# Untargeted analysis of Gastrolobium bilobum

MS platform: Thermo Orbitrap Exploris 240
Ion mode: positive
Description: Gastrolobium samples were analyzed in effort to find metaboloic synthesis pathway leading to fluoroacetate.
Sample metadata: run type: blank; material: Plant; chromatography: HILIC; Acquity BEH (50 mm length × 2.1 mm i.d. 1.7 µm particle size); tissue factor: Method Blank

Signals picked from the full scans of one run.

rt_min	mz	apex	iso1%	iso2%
1.50	59.0603	1.1e8	0	-
1.50	74.0964	9.0e7	-	-
1.50	102.1276	9.4e6	6	-
1.50	70.0651	5.0e6	-	-
1.50	67.0416	2.8e6	-	-
1.50	59.0604	1.1e8	2	-
1.50	74.0964	8.8e7	5	-
1.50	102.1277	8.8e6	-	-
1.51	54.0338	2.3e7	4	-
1.51	59.0603	1.1e8	2	-
1.51	74.0964	9.2e7	-	-
1.51	67.0417	3.0e6	-	-
1.51	56.0495	2.3e6	-	-
1.52	81.0448	8.4e6	-	-
1.52	59.0603	1.0e8	-	-
1.52	54.0338	2.2e7	-	-
1.53	70.0651	5.4e6	-	-
1.53	102.1277	9.0e6	-	-
1.53	81.0448	7.1e6	-	-
1.53	59.0604	1.1e8	-	-
1.53	70.0651	5.8e6	-	-
1.54	74.0964	9.4e7	-	-
1.54	59.0603	1.1e8	-	-
1.54	54.0338	2.1e7	-	-
1.54	74.0964	9.4e7	5	-
1.55	54.0338	2.1e7	-	-
1.55	67.0416	2.9e6	-	-
1.55	70.0651	6.0e6	-	-
1.56	74.0964	9.7e7	-	-
1.56	54.0338	2.2e7	-	-
1.56	67.0417	2.9e6	-	-
1.57	59.0604	7.8e7	-	-
1.58	74.0964	1.0e8	-	-
1.58	54.0338	2.0e7	-	-
1.58	70.0651	6.7e6	-	-
1.58	54.0339	1.6e7	-	-
1.59	54.0338	2.1e7	-	-
1.59	74.0964	1.1e8	4	-
1.59	59.0604	7.7e7	-	-
1.59	54.0338	1.8e7	-	-
1.60	74.0964	1.1e8	5	-
1.60	70.0651	6.9e6	-	-
1.61	59.0604	7.3e7	2	-
1.61	67.0416	2.6e6	-	-
1.61	74.0964	1.1e8	-	-
1.61	54.0338	1.9e7	-	-
1.61	70.0651	7.6e6	-	-
1.62	146.1175	3.2e6	9	-
1.63	67.0417	2.7e6	-	-
1.63	81.0448	9.1e6	-	-
1.63	70.0651	7.9e6	-	-
1.64	59.0604	5.6e7	-	-
1.64	54.0338	2.0e7	5	-
1.66	74.0964	1.2e8	-	-
1.66	59.0604	6.3e7	-	-
1.66	70.0651	8.3e6	-	-
1.66	74.0964	1.1e8	-	-
1.66	102.1277	8.1e6	-	-
1.67	54.0338	2.0e7	-	-
1.67	59.0604	5.7e7	-	-
1.68	59.0604	5.9e7	-	-
1.68	74.0964	1.2e8	-	-
1.70	59.0604	5.2e7	2	-
1.71	59.0604	4.6e7	3	-
1.72	102.1277	7.6e6	-	-
1.72	59.0604	5.1e7	-	-
1.72	380.2180	5.8e6	21	3
1.73	70.0651	9.0e6	-	-
1.73	75.0997	5.4e6	-	-
1.73	102.1277	7.0e6	-	-
1.73	67.0417	2.5e6	-	-
1.74	74.0964	1.2e8	-	-
1.74	59.0604	5.0e7	-	-
1.75	54.0338	1.9e7	-	-
1.76	54.0338	1.8e7	-	-
1.76	67.0417	2.5e6	-	-
1.76	70.0651	9.8e6	-	-
1.76	74.0964	1.2e8	-	-
1.77	54.0338	1.7e7	-	-
1.77	64.0158	3.0e6	-	-
1.77	74.0964	1.2e8	-	-
1.78	59.0604	4.6e7	-	-
1.78	59.0604	4.1e7	-	-
1.78	54.0338	1.8e7	-	-
1.79	54.0339	1.7e7	-	-
1.79	64.0158	3.3e6	-	-
1.80	74.0964	1.2e8	0	-
1.80	59.0604	4.3e7	3	-
1.80	54.0339	1.5e7	-	-
1.81	74.0964	1.2e8	0	-
1.81	59.0604	4.5e7	2	-
1.81	54.0338	1.8e7	-	-
1.81	70.0651	9.9e6	5	-
1.81	67.0417	2.5e6	-	-
1.83	59.0604	3.9e7	-	-
1.84	59.0604	3.9e7	-	-
1.84	64.0158	4.0e6	-	-
1.84	74.0964	1.1e8	-	-
1.84	64.0158	4.9e6	-	-
1.85	74.0964	1.3e8	0	-
1.85	59.0604	4.5e7	-	-
1.85	67.0417	2.5e6	-	-
1.85	54.0338	1.6e7	4	-
1.85	64.0158	4.4e6	-	-
1.86	118.0862	2.5e6	-	-
1.86	54.0338	1.7e7	-	-
1.86	74.0964	1.2e8	5	-
1.86	70.0651	9.7e6	-	-
1.87	74.0964	1.1e8	0	-
1.87	59.0604	3.8e7	-	-
1.87	54.0338	1.6e7	4	-
1.88	59.0604	3.5e7	-	-
1.88	74.0964	1.2e8	-	-
1.88	70.0651	9.6e6	-	-
1.89	169.1699	5.2e6	-	-
1.90	74.0964	1.2e8	-	-
1.90	59.0604	3.7e7	-	-
1.90	64.0158	4.9e6	-	-
1.90	54.0338	1.6e7	-	-
1.90	118.0862	3.7e6	-	-
1.90	59.0604	3.5e7	-	-
1.91	59.0604	3.4e7	-	-
1.91	70.0651	9.2e6	-	-
1.92	59.0604	3.3e7	-	-
1.92	64.0158	7.1e6	-	-
1.92	70.0651	9.0e6	-	-
1.93	54.0338	1.6e7	-	-
1.93	70.0651	9.0e6	-	-
1.94	74.0964	1.1e8	-	-
1.94	59.0604	3.0e7	-	-
1.94	64.0158	1.1e7	-	-
1.94	226.9515	2.8e6	4	-
1.94	118.0862	2.3e6	-	-
1.94	64.0158	1.1e7	3	-
1.94	74.0964	1.1e8	-	-
1.95	54.0338	1.6e7	-	-
1.96	59.0604	2.6e7	-	-
1.96	54.0338	1.6e7	-	-
1.97	54.0339	1.6e7	-	-
1.97	67.0417	2.3e6	-	-
1.97	54.0338	1.6e7	0	-
1.98	59.0604	2.9e7	-	-
1.98	54.0339	1.4e7	-	-
1.99	74.0964	4.1e7	-	-
1.99	59.0604	2.8e7	3	-
2.00	74.0964	3.6e7	-	-
2.00	54.0338	1.5e7	-	-
2.01	54.0338	1.7e7	4	-
2.02	74.0964	3.2e7	5	-
2.03	59.0604	2.7e7	-	-
2.03	54.0338	1.5e7	-	-
2.03	59.0604	2.7e7	-	-
2.03	54.0338	1.5e7	-	-
2.03	67.0417	2.3e6	-	-
2.04	74.0964	2.9e7	-	-
2.07	59.0604	2.6e7	2	-
2.07	59.0604	2.6e7	0	-
2.08	74.0964	2.4e7	-	-
2.08	74.0964	2.4e7	-	-
2.08	54.0338	1.5e7	-	-
2.08	81.0447	7.2e6	-	-
2.09	54.0338	1.7e7	4	-
2.10	64.0158	2.4e6	-	-
2.10	59.0604	2.5e7	3	-
2.10	74.0964	2.3e7	-	-
2.10	54.0338	1.5e7	4	-
2.11	54.0338	1.2e7	4	-
2.11	54.0338	1.3e7	4	-
2.12	59.0604	2.5e7	-	-
2.12	54.0338	1.3e7	-	-
2.13	54.0338	1.5e7	-	-
2.13	74.0964	2.1e7	-	-
2.13	81.0448	6.7e6	-	-
2.13	74.0965	2.0e7	-	-
2.14	74.0964	2.0e7	-	-
2.14	59.0604	2.4e7	-	-
2.14	54.0339	1.4e7	-	-
2.15	74.0964	1.9e7	-	-
2.15	59.0604	2.4e7	-	-
2.15	74.0965	1.9e7	-	-
2.16	81.0447	7.0e6	-	-
2.16	54.0338	1.5e7	4	-
2.16	64.0158	2.3e6	-	-
2.17	74.0964	1.9e7	5	-
2.17	54.0338	1.4e7	-	-
2.17	74.0964	1.8e7	-	-
2.18	54.0338	1.2e7	-	-
2.18	74.0964	1.8e7	-	-
2.18	81.0447	6.7e6	-	-
2.19	54.0339	1.1e7	-	-
2.20	54.0338	1.4e7	4	-
2.20	59.0604	2.3e7	0	-
2.22	59.0603	2.3e7	-	-
2.22	59.0604	2.1e7	-	-
2.23	59.0603	2.3e7	-	-
2.23	74.0964	1.6e7	5	-
2.23	54.0339	1.2e7	-	-
2.23	54.0338	1.3e7	-	-
2.24	59.0604	2.2e7	-	-
2.24	74.0964	1.5e7	-	-
